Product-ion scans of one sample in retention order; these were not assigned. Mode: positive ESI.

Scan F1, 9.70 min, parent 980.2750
[
> 980.2780 → 999
> 503.1031 → 99
> 429.0885 → 84
> 281.0491 → 71
> 355.0728 → 51
> 945.7953 → 29
> 221.0811 → 29
> 927.7845 → 25
> 341.0140 → 22
> 945.8381 → 21
> 415.0326 → 21
> 963.8408 → 18
> 944.4866 → 14
> 871.6610 → 13
]

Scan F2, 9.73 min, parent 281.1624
[
> 151.0277 → 999
> 150.0264 → 754
> 149.0230 → 524
> 281.1651 → 286
> 207.0925 → 179
> 206.0888 → 82
> 205.0881 → 38
> 121.0287 → 34
> 122.0319 → 30
> 123.0331 → 27
]

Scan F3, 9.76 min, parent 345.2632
[
> 285.1670 → 999
> 328.0788 → 426
> 181.0140 → 234
> 309.2491 → 212
> 262.9795 → 205
> 229.1038 → 149
> 327.2384 → 121
> 155.0338 → 117
> 304.1606 → 109
> 345.2639 → 91
> 328.2145 → 81
> 88.1139 → 80
> 328.2350 → 65
> 328.0125 → 65
]

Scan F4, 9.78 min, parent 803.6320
[
> 413.2656 → 999
> 803.6289 → 394
> 743.4421 → 33
> 521.5092 → 27
> 743.6243 → 23
> 547.5328 → 20
]

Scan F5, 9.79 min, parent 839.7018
[
> 654.5526 → 999
> 762.4950 → 534
> 774.5417 → 470
> 792.5665 → 282
> 655.5605 → 151
> 537.5141 → 92
> 792.5289 → 90
> 449.3644 → 90
> 797.6347 → 85
> 761.4917 → 83
> 653.5447 → 82
> 762.5407 → 80
> 766.7169 → 73
> 822.5897 → 65
]

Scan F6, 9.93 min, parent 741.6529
[
> 741.6587 → 999
> 577.8495 → 810
> 659.9279 → 425
> 546.5050 → 93
> 600.4879 → 70
> 468.4054 → 57
> 59.0612 → 56
> 626.5286 → 54
> 576.8185 → 45
> 524.4824 → 34
> 600.5259 → 26
> 545.5015 → 23
> 496.4373 → 22
> 547.0062 → 21
]

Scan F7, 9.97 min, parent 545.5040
[
> 545.5030 → 999
> 123.1153 → 39
> 508.9568 → 37
> 509.4621 → 15
> 543.7745 → 11
]

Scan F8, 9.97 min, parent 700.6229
[
> 683.5969 → 999
> 700.6259 → 844
> 413.3122 → 283
> 602.5168 → 260
> 580.5421 → 180
> 143.0145 → 156
> 561.5339 → 61
> 682.5417 → 41
> 561.0239 → 36
> 562.0362 → 28
> 683.4930 → 26
> 431.3136 → 21
]

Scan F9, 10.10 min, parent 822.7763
[
> 551.4929 → 999
> 550.4898 → 927
> 549.4815 → 737
> 548.4747 → 431
> 577.5083 → 142
> 523.4634 → 136
> 547.4709 → 130
> 522.4583 → 127
> 576.5063 → 97
> 805.7173 → 82
> 521.4546 → 43
> 525.4786 → 38
> 524.4753 → 37
> 579.5247 → 35
]

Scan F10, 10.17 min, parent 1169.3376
[
> 1169.3466 → 999
> 891.2547 → 122
> 891.2186 → 34
> 890.7296 → 31
> 59.0623 → 25
> 1065.6959 → 23
> 890.2454 → 22
> 1109.6104 → 21
> 891.7133 → 18
> 913.7095 → 17
> 1086.5587 → 17
> 851.7004 → 17
> 839.6785 → 15
> 841.6865 → 13
]

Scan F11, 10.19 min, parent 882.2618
[
> 882.2701 → 999
> 578.8163 → 204
> 577.8129 → 161
> 579.8218 → 153
> 537.4872 → 117
> 609.8643 → 90
> 580.8257 → 76
> 610.8702 → 72
> 611.8786 → 46
> 612.8846 → 43
> 609.4879 → 36
> 581.8320 → 30
> 865.7294 → 27
> 814.7090 → 26
]

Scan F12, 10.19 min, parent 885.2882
[
> 564.5060 → 999
> 885.2886 → 818
> 868.7481 → 759
> 563.5045 → 710
> 626.5222 → 544
> 612.5060 → 511
> 538.4904 → 430
> 537.4865 → 332
> 580.8275 → 302
> 611.5013 → 295
> 625.5188 → 290
> 581.8330 → 189
> 612.8774 → 185
> 600.5034 → 153
]

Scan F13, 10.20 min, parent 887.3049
[
> 887.2991 → 999
> 582.8367 → 355
> 614.8963 → 181
> 581.8306 → 173
> 870.7579 → 133
> 565.5070 → 130
> 564.5043 → 104
> 613.8858 → 82
> 566.5136 → 78
> 627.5312 → 67
> 613.5087 → 62
> 539.4919 → 53
> 59.0621 → 51
> 614.5128 → 48
]

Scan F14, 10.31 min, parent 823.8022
[
> 550.4885 → 999
> 552.5035 → 831
> 549.4847 → 744
> 551.4998 → 595
> 578.5209 → 341
> 524.4742 → 330
> 523.4710 → 205
> 577.5176 → 156
> 806.7313 → 67
> 522.4581 → 54
> 239.2359 → 39
> 821.1214 → 34
> 521.4566 → 31
> 564.5071 → 27
]

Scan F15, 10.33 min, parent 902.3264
[
> 902.3252 → 999
> 597.8619 → 507
> 613.8849 → 301
> 579.5269 → 216
> 580.5253 → 203
> 628.5295 → 124
> 629.5340 → 117
> 885.7771 → 115
> 578.5205 → 109
> 627.5283 → 106
> 581.5297 → 97
> 603.5345 → 82
> 553.5169 → 74
> 577.5181 → 70
]

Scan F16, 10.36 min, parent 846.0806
[
> 575.5046 → 999
> 547.4725 → 446
> 661.6136 → 342
> 549.4854 → 260
> 828.7773 → 190
> 573.4982 → 185
> 785.7847 → 176
> 827.8120 → 143
> 829.8491 → 141
> 829.7115 → 112
> 828.8707 → 82
> 577.5156 → 81
> 811.7430 → 81
> 524.5125 → 76
]

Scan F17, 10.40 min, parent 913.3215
[
> 913.3179 → 999
> 609.8652 → 547
> 610.8708 → 493
> 608.8585 → 480
> 611.8773 → 360
> 612.8842 → 236
> 613.8901 → 103
> 896.7758 → 61
> 607.8525 → 60
> 640.5346 → 33
> 564.5052 → 29
> 563.4987 → 26
> 626.5148 → 23
> 566.5190 → 21
]

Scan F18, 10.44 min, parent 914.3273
[
> 914.3244 → 999
> 610.8719 → 462
> 609.8652 → 393
> 611.8775 → 357
> 612.8848 → 220
> 613.8904 → 91
> 608.8596 → 41
> 592.5355 → 35
> 897.7775 → 32
> 593.5386 → 28
> 614.8885 → 13
> 566.5179 → 12
> 591.5336 → 12
> 627.5258 → 11
]

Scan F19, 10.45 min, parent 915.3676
[
> 611.8776 → 999
> 610.8709 → 938
> 612.8832 → 693
> 613.8896 → 294
> 609.8638 → 123
> 614.8885 → 47
]

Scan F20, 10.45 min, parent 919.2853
[
> 614.8930 → 999
> 613.8893 → 697
> 615.8982 → 111
> 612.8832 → 75
]

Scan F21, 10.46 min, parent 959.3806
[
> 959.3779 → 999
> 612.5413 → 112
> 942.7952 → 102
> 611.5370 → 80
> 59.0634 → 37
> 638.5612 → 27
> 700.5333 → 19
> 956.7454 → 15
> 674.5209 → 12
> 88.1129 → 11
> 637.5378 → 10
> 637.5635 → 8
> 941.7963 → 8
> 941.9436 → 8
]

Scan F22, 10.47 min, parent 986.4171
[
> 986.4139 → 999
> 88.1135 → 116
> 841.7084 → 37
> 102.1271 → 37
> 918.7499 → 34
> 638.5583 → 26
> 968.8727 → 23
> 951.8582 → 23
> 926.8126 → 22
> 920.3228 → 22
> 904.7267 → 22
> 969.9647 → 17
> 103.0882 → 11
> 180.0904 → 10
]

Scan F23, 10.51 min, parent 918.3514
[
> 918.3506 → 999
> 613.8901 → 797
> 614.8903 → 95
> 612.8803 → 77
> 59.0623 → 24
]

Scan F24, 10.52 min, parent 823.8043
[
> 551.5018 → 999
> 823.7997 → 588
> 523.4714 → 45
> 579.5319 → 41
> 550.4894 → 21
> 750.7107 → 20
]

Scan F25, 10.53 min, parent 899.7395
[
> 899.7424 → 999
> 579.5347 → 260
> 627.5363 → 112
> 599.5023 → 82
> 883.7718 → 67
> 287.2375 → 32
> 577.5159 → 28
> 882.7696 → 23
> 551.5017 → 20
> 313.2719 → 19
> 269.2277 → 17
> 341.3040 → 14
> 203.1771 → 13
> 578.5231 → 13
]

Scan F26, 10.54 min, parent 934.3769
[
> 934.3827 → 999
> 629.9182 → 530
> 102.1283 → 458
> 613.8882 → 222
> 917.7865 → 135
> 587.5364 → 72
> 677.5339 → 66
> 649.5122 → 53
> 630.9183 → 51
> 628.9186 → 44
> 676.5258 → 44
> 614.8915 → 35
> 651.5159 → 32
> 561.5093 → 32
]

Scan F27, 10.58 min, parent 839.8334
[
> 566.5229 → 999
> 552.5069 → 536
> 565.5198 → 470
> 551.5035 → 286
> 766.7453 → 107
> 538.4905 → 83
> 580.5396 → 75
> 537.4893 → 45
> 700.6962 → 33
> 579.5334 → 29
> 594.5519 → 20
]

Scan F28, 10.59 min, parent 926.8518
[
> 605.5506 → 999
> 625.5200 → 599
> 909.7922 → 454
> 627.5349 → 420
> 579.5367 → 283
> 653.5505 → 283
> 287.2379 → 180
> 341.3062 → 109
> 269.2268 → 104
> 203.1800 → 92
> 339.2911 → 88
> 313.2570 → 55
> 577.5194 → 40
> 923.8557 → 38
]

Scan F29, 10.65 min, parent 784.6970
[
> 539.5289 → 999
> 511.4980 → 993
> 510.4937 → 901
> 538.5247 → 868
> 784.6882 → 490
> 767.7401 → 414
> 509.4907 → 259
> 525.4789 → 250
> 537.5220 → 216
> 524.4737 → 188
> 711.6855 → 102
> 523.4752 → 60
> 553.5023 → 38
> 552.5038 → 26
]

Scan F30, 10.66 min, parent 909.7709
[
> 652.5369 → 999
> 626.5202 → 807
> 564.5418 → 431
> 651.5333 → 426
> 625.5170 → 375
> 563.5375 → 332
> 892.7802 → 191
> 624.5060 → 178
> 610.5252 → 84
> 623.5027 → 81
> 339.2874 → 54
> 600.5039 → 51
> 650.5222 → 50
> 893.7915 → 43
]

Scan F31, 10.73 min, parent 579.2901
[
> 301.1412 → 999
> 579.2877 → 175
]

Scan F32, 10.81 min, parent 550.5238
[
> 550.5215 → 999
> 490.2454 → 26
> 175.1492 → 13
> 88.1161 → 11
> 83.0826 → 11
> 57.0755 → 11
> 221.0764 → 11
> 58.0740 → 9
> 71.0876 → 8
> 85.1010 → 7
> 69.0784 → 6
> 490.2751 → 5
]

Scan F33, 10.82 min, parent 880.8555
[
> 579.5270 → 999
> 607.5570 → 729
> 578.5203 → 586
> 581.5415 → 577
> 580.5364 → 519
> 606.5533 → 513
> 577.5197 → 178
> 605.5506 → 130
> 609.5735 → 77
> 871.7750 → 59
> 553.5117 → 52
> 552.5031 → 46
> 551.4929 → 45
> 608.5698 → 43
]

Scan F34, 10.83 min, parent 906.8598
[
> 607.5564 → 999
> 605.5432 → 985
> 606.5526 → 929
> 604.5369 → 660
> 633.5728 → 241
> 632.5699 → 186
> 603.5373 → 164
> 579.5242 → 156
> 578.5247 → 141
> 635.5893 → 118
> 577.5139 → 93
> 634.5773 → 80
> 631.5748 → 63
> 609.5758 → 53
]

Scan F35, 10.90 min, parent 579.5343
[
> 579.5327 → 999
> 301.1409 → 694
> 253.2485 → 18
]

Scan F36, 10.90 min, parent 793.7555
[
> 537.5237 → 999
> 551.5034 → 158
> 793.7662 → 120
> 565.5571 → 30
]

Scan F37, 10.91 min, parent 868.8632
[
> 581.5387 → 999
> 580.5360 → 931
> 579.5327 → 344
> 866.0342 → 20
]

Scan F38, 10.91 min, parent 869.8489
[
> 581.5415 → 999
> 582.5437 → 802
> 580.5378 → 531
> 579.5307 → 121
> 796.7875 → 40
]

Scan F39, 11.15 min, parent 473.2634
[
> 473.2636 → 999
> 413.2718 → 619
> 59.0631 → 127
> 346.1907 → 62
> 88.1120 → 52
> 387.9957 → 44
> 325.0002 → 40
> 391.0027 → 33
> 301.1461 → 29
> 455.1758 → 24
> 414.2718 → 23
> 83.0567 → 20
> 103.1311 → 17
> 301.1347 → 14
]

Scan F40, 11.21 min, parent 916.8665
[
> 916.8583 → 999
> 643.6006 → 203
> 537.5255 → 174
> 899.8456 → 107
> 612.8867 → 79
> 565.5521 → 74
> 617.5902 → 51
> 645.6100 → 50
> 657.5857 → 48
> 613.8902 → 38
> 615.5702 → 35
> 563.5406 → 32
> 619.5992 → 28
> 591.5810 → 20
]

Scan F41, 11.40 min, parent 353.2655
[
> 353.2608 → 999
> 74.0975 → 552
> 75.0999 → 135
> 248.9784 → 65
> 59.0611 → 31
> 232.9130 → 23
> 102.1222 → 22
> 127.0850 → 22
> 232.9858 → 20
> 167.0861 → 20
> 292.9019 → 16
> 292.9551 → 16
> 88.1140 → 16
> 149.0228 → 15
]

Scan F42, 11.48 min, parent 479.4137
[
> 88.1125 → 999
> 89.1157 → 234
]

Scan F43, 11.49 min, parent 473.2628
[
> 473.2642 → 999
> 413.2628 → 936
> 59.0623 → 134
> 414.2638 → 114
> 301.1493 → 79
> 88.1107 → 44
> 378.9326 → 28
> 102.1283 → 27
> 455.2811 → 24
> 410.8902 → 23
> 390.9956 → 23
> 383.0986 → 22
> 368.9059 → 22
> 353.0717 → 21
]

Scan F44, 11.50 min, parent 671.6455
[
> 671.6438 → 999
> 551.5070 → 78
> 573.4810 → 71
> 393.2958 → 53
> 635.0956 → 35
> 573.5054 → 33
> 635.6075 → 28
> 123.1157 → 24
> 670.0124 → 11
> 611.9434 → 11
> 567.8765 → 11
> 301.1305 → 9
> 120.9660 → 7
> 301.1441 → 5
]

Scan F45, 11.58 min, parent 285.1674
[
> 285.1681 → 999
> 226.9937 → 253
> 155.0317 → 122
> 229.1103 → 102
> 181.0200 → 66
> 201.1696 → 60
> 173.0381 → 52
> 180.9906 → 50
> 88.1107 → 50
> 225.0527 → 38
> 135.0010 → 38
> 142.0857 → 36
> 105.0283 → 36
> 150.0255 → 34
]

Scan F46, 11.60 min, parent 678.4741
[
> 678.4808 → 999
> 580.5374 → 154
> 661.4512 → 121
> 661.5078 → 49
> 563.4901 → 41
> 563.5248 → 36
> 291.2363 → 34
> 177.1145 → 18
> 221.1453 → 18
> 617.4304 → 16
> 618.2010 → 16
> 563.5508 → 15
> 535.3103 → 14
> 265.1656 → 14
]

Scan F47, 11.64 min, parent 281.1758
[
> 151.0276 → 999
> 150.0258 → 809
> 149.0226 → 582
> 207.0910 → 171
> 206.0888 → 74
> 121.0279 → 37
> 122.0315 → 34
> 205.0850 → 34
> 123.0328 → 32
]

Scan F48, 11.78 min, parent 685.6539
[
> 685.6561 → 999
> 649.1168 → 24
> 391.2836 → 22
> 123.1156 → 16
> 649.6140 → 14
> 468.4121 → 12
> 279.1587 → 7
> 440.3831 → 7
> 149.0226 → 7
> 565.5248 → 6
> 683.4763 → 6
> 467.3999 → 5
]

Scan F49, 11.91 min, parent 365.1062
[
> 365.1107 → 999
> 320.2933 → 559
> 149.0224 → 155
> 88.1126 → 81
> 203.0512 → 73
> 279.1607 → 56
> 263.0152 → 54
> 282.1467 → 51
> 347.2801 → 46
> 304.9747 → 43
> 305.0270 → 38
> 323.2036 → 37
> 320.9728 → 34
> 185.0414 → 33
]

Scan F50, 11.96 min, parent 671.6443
[
> 671.6429 → 999
> 573.4848 → 53
> 551.5046 → 38
> 635.1014 → 32
> 393.2956 → 25
> 635.6038 → 22
> 123.1172 → 17
> 669.5019 → 7
]

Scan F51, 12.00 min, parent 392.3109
[
> 149.0225 → 999
> 150.0256 → 504
> 167.0325 → 132
> 280.1615 → 78
> 168.0360 → 61
> 279.1585 → 44
> 71.0866 → 36
> 113.1320 → 24
> 262.1522 → 23
]

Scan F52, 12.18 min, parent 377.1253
[
> 256.9627 → 999
> 377.1277 → 922
> 261.0411 → 426
> 217.0528 → 336
> 149.0239 → 160
> 316.9057 → 133
> 342.3069 → 121
> 298.8868 → 112
> 360.3179 → 101
> 317.0194 → 78
> 303.1866 → 72
> 294.1907 → 71
> 359.2279 → 70
> 294.2165 → 55
]

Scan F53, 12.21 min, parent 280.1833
[
> 149.0227 → 999
> 150.0261 → 993
> 206.0887 → 149
> 205.0854 → 61
> 121.0281 → 50
> 122.0313 → 39
]

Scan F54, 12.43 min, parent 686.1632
[
> 686.1601 → 999
> 391.2835 → 267
> 279.1580 → 94
> 149.0222 → 74
> 649.6152 → 27
> 205.0854 → 21
> 167.0327 → 20
> 123.1164 → 12
> 408.3105 → 10
> 261.1483 → 9
> 650.1155 → 9
> 683.9717 → 7
> 113.1322 → 6
]

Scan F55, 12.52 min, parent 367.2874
[
> 88.1129 → 999
> 89.1160 → 415
> 322.3090 → 25
]

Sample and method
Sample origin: Mus musculus
Material: macrophages
Method: QTOF positive mode
Treatment: adipocyte conditioned medium, BSA
Genotype: RAGE knockout
Study: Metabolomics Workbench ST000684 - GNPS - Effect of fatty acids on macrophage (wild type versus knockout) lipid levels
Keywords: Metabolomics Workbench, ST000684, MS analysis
